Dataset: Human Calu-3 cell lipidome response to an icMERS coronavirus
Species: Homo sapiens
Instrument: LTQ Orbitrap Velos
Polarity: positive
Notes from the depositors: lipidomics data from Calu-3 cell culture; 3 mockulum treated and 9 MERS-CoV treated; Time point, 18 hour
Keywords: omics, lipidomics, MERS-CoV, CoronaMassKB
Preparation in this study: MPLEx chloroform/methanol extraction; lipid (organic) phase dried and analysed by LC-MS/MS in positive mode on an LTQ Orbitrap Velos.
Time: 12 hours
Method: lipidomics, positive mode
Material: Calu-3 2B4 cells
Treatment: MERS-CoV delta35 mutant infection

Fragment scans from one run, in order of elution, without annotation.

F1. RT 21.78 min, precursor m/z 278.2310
137.0358,40
163.0696,59
177.0862,52
182.1307,31
219.2640,31
243.1799,353
260.2537,110
261.1983,1000

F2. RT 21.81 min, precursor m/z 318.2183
149.0884,73
191.1313,93
255.1236,70
258.2131,136
276.2506,136
282.3140,139
283.1350,69
290.2024,70
300.2391,1000
301.2310,577

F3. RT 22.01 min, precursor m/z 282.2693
222.2329,38
246.2299,474
247.2112,78
263.2920,48
264.2447,1000
265.2187,142

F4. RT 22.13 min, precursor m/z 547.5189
245.1891,72
263.2101,164
268.2386,423
280.2359,1000
529.4141,31
530.4717,40

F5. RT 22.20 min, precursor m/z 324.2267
184.1121,226
212.2212,262
226.1492,342
240.2458,355
254.2192,377
268.2239,454
282.2498,474
296.3233,249
306.2684,1000
307.2566,299

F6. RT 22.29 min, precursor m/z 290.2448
149.0688,239
169.1855,124
177.1509,217
192.2272,246
204.1837,193
206.1346,149
234.1350,119
247.2569,121
248.1031,125
273.1771,1000

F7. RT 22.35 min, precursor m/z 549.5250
263.2156,84
264.2319,161
265.2550,87
268.2510,230
269.2554,368
270.2600,177
280.2579,520
281.2746,1000
282.2683,564
531.5610,126

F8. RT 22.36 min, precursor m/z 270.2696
233.2928,65
235.2313,516
252.2756,150
253.2379,1000

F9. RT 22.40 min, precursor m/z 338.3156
226.2328,159
240.2327,246
246.1952,109
254.3013,294
268.2870,238
278.2402,151
282.3548,223
296.3553,240
320.2962,1000
321.3984,462

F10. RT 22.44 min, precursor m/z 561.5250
246.2086,58
263.3031,60
264.2636,126
265.2771,68
280.2668,511
281.2684,1000
282.2632,529
501.3983,54
543.5316,129
544.5610,140

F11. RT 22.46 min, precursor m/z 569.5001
430.6559,235
465.3534,386
483.4002,424
484.2881,218
495.4631,268
509.3644,640
511.4815,309
551.3892,1000
552.3948,912
560.9525,236

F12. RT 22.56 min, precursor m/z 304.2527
108.1071,56
126.9395,62
156.1270,70
174.1005,102
201.1277,960
202.1311,1000
214.9794,58
229.8943,58
271.2881,59
287.2369,88

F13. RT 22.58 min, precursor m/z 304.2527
177.1268,54
189.1620,59
201.0666,1000
202.0630,409
203.1772,82
219.1778,76
220.1830,66
269.2436,182
286.1903,103
287.2029,675

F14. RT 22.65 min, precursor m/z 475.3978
209.0986,54
321.3022,330
322.3000,48
363.2722,1000
364.3527,128
403.3709,116
419.2809,54
457.4086,61
460.4088,234
461.4249,48

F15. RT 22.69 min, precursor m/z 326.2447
95.0855,10
97.1013,6
109.1011,10
123.1171,7
266.9897,8
267.2686,186
298.3106,203
308.2947,21
326.2459,1000

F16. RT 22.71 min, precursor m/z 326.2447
267.2812,99
290.3546,45
298.3249,1000
308.2988,301
309.2665,41

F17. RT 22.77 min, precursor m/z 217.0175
57.0241,149
118.9664,431
133.0088,934
147.0288,1000
154.9994,231
157.0425,599
161.0368,395
173.0499,439
174.9788,285
199.0220,643

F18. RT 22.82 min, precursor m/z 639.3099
393.0867,48
394.0902,76
395.0917,69
526.1843,131
527.1863,301
582.2463,209
583.2491,1000
639.3129,156

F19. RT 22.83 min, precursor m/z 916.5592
393.0848,47
469.1167,44
525.1799,247
581.2429,1000
613.4042,31
637.3054,228

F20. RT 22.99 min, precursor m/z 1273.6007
337.0229,40
393.0860,76
525.1826,249
581.2437,1000
637.3058,285

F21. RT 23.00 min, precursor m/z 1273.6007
525.2324,146
581.2688,406
637.3343,1000
637.9495,36

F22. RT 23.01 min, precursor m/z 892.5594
256.2637,133
393.0868,61
525.1805,205
581.2435,1000
637.3063,332

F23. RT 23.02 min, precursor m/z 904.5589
268.2639,30
393.0873,58
525.1803,225
581.2438,1000
637.3065,318

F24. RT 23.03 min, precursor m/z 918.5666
393.0865,61
525.1807,117
526.1841,214
527.1865,137
581.2435,403
582.2463,1000
583.2490,787
637.3065,80
638.3098,299
639.3124,326

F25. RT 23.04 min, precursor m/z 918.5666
280.2040,49
281.2275,48
582.3441,35
637.4302,321
638.4393,991
639.3683,1000

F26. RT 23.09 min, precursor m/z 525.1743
227.0480,15
239.0479,122
283.1105,17
295.1108,17
337.0255,69
393.0885,23
413.0567,41
469.1195,449
470.1231,99
525.1819,1000

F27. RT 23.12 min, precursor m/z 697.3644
167.1866,33
318.7235,37
413.0422,67
469.1084,44
470.0905,44
499.2870,40
525.1877,76
581.2433,1000
637.3057,889
659.2843,113

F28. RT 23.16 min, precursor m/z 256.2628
88.0171,221
102.0908,217
116.1503,221
135.1061,64
214.1990,65
219.2244,68
220.2372,74
237.2572,58
239.2314,146
256.2603,1000

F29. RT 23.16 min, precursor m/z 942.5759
393.0872,73
525.1805,238
581.2436,1000
637.3065,293

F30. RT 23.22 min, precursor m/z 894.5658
637.5291,264
638.4584,886
639.3679,1000

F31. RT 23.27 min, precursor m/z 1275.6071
525.2450,134
526.2818,141
527.2402,46
581.3332,295
582.3462,413
583.3589,211
637.4080,690
638.4017,1000
639.3875,634

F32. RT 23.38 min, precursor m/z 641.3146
395.0916,49
396.0956,77
397.0965,32
527.1851,54
528.1898,183
529.1923,250
584.2518,373
585.2543,1000
641.3170,158

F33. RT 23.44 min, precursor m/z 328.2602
255.1396,399
256.2602,111
267.2351,1000
268.2915,159
273.1028,40
282.2979,80
300.2812,43
309.2373,376
310.2589,847
311.2617,153

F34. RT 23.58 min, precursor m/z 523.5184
104.1069,365
184.0735,1000
506.3604,208

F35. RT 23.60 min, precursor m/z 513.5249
145.9285,37
256.2637,537
257.2674,1000
258.2706,457
269.0235,36
319.8757,39
361.7997,36
370.4547,35
394.8491,38
417.3484,46

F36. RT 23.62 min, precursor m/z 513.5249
256.2216,546
257.2300,1000
258.2166,492

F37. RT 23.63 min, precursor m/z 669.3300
181.0265,162
245.0944,70
283.1098,108
313.1205,286
369.1833,997
383.1990,32
501.1447,43
557.2072,559
613.2695,1000
669.3325,477

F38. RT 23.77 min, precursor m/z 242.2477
88.0830,167
182.1777,337
183.2003,79
196.0880,89
201.0312,88
205.2162,73
207.1865,188
224.2591,553
225.1597,1000
242.2488,182

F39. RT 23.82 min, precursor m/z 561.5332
289.2374,163
306.2462,1000
352.3970,166
433.7143,208
434.3821,195
501.3460,151
503.3470,198
543.4440,446
544.4866,265
561.5400,798

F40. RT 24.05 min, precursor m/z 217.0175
133.1074,205
147.0971,134
155.0472,408
157.0269,1000
161.1507,142
173.1011,757
174.9772,234
175.9839,152
189.1891,202
199.1544,805

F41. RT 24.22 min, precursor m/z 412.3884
216.9553,70
218.0058,87
301.2283,40
350.3311,54
352.3372,1000
352.9784,125
367.3334,58
394.3832,395
395.3724,168
412.3916,190

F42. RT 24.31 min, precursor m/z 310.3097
184.2049,140
198.1857,257
212.2213,213
226.1746,267
240.2634,315
254.2489,175
275.2935,198
280.2896,447
292.2144,1000
293.3018,643

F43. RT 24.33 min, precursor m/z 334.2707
166.1228,36
222.1861,41
304.2612,1000
316.2997,30
334.2727,194

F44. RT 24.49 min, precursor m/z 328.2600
267.2654,99
310.3632,1000
311.2292,40

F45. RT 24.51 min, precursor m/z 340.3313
186.0436,110
228.1524,64
237.1678,78
267.2797,656
270.1941,78
284.2272,94
298.3233,316
312.3541,1000
322.2766,793
323.2930,181

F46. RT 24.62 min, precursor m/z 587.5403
271.3329,143
282.2906,325
289.2312,256
306.2783,1000
370.2148,182
434.4850,151
499.4307,183
551.3902,162
569.4006,552
570.4349,280

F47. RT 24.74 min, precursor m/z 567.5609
283.2828,772
284.2505,1000
285.3022,927
286.2964,263
426.3770,224
493.5023,294
495.4225,717
507.4231,655
509.4267,244
549.4495,994

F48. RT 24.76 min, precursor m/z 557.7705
311.2599,140
417.4819,158
425.3289,165
497.4178,302
515.2177,436
521.3715,205
522.4929,323
539.4348,860
540.4338,1000
541.5488,239

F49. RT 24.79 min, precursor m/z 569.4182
94.0337,407
161.1640,399
288.8932,1000
431.7738,414
482.9034,405
541.7225,438

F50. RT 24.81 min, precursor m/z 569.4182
288.2551,1000
429.4164,39
484.3649,42
495.3740,34
497.5281,39
509.4849,83
533.4630,41
550.8363,45
551.4962,211
552.5007,93

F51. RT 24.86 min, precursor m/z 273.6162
151.0900,202
191.1921,195
215.1269,591
231.2448,332
232.1953,200
243.2922,269
255.1140,1000
256.0995,544
257.1948,535
264.7177,618

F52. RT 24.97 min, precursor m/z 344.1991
106.0897,187
203.9848,171
217.1079,577
218.1770,302
259.1425,290
280.3068,972
287.2422,261
326.3708,1000
327.2154,525
342.3551,195

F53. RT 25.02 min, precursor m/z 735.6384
184.1054,200
454.3452,359
546.4860,245
594.5045,433
595.2294,1000
605.4615,178
647.7123,195
675.6431,379
677.4010,142
717.6791,644

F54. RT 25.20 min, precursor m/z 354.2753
102.9888,645
109.0301,126
151.1301,218
152.0784,123
175.0010,283
267.0319,167
294.2180,128
326.3195,1000
336.3665,780
337.3444,371

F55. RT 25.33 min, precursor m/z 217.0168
110.9793,80
133.0222,98
155.1202,461
157.0809,1000
157.9646,119
161.1755,175
173.0749,821
175.0621,171
175.8916,143
199.1584,627

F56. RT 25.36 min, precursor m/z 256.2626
88.1018,123
102.1405,141
116.0618,81
138.1168,58
164.0715,73
172.1605,58
220.1930,557
221.2487,200
238.1717,1000
239.1568,691

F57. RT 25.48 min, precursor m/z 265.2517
95.0709,119
97.0669,103
109.0544,109
111.0676,91
135.0544,93
149.0925,96
151.0855,110
163.1348,83
247.2390,1000
248.2332,199

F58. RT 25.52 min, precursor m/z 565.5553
266.2550,33
282.2796,536
283.2802,1000
284.2816,529

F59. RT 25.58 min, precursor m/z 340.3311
186.0112,88
228.1160,81
269.2133,138
280.0262,83
284.1277,72
298.2709,104
304.3211,64
312.3809,149
322.2638,1000
323.2278,213

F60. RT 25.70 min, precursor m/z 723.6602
173.8074,51
184.0728,180
289.2333,55
301.2524,1000
301.7547,560
310.8392,55
341.0424,60
442.3897,94
603.5391,66
625.5173,137
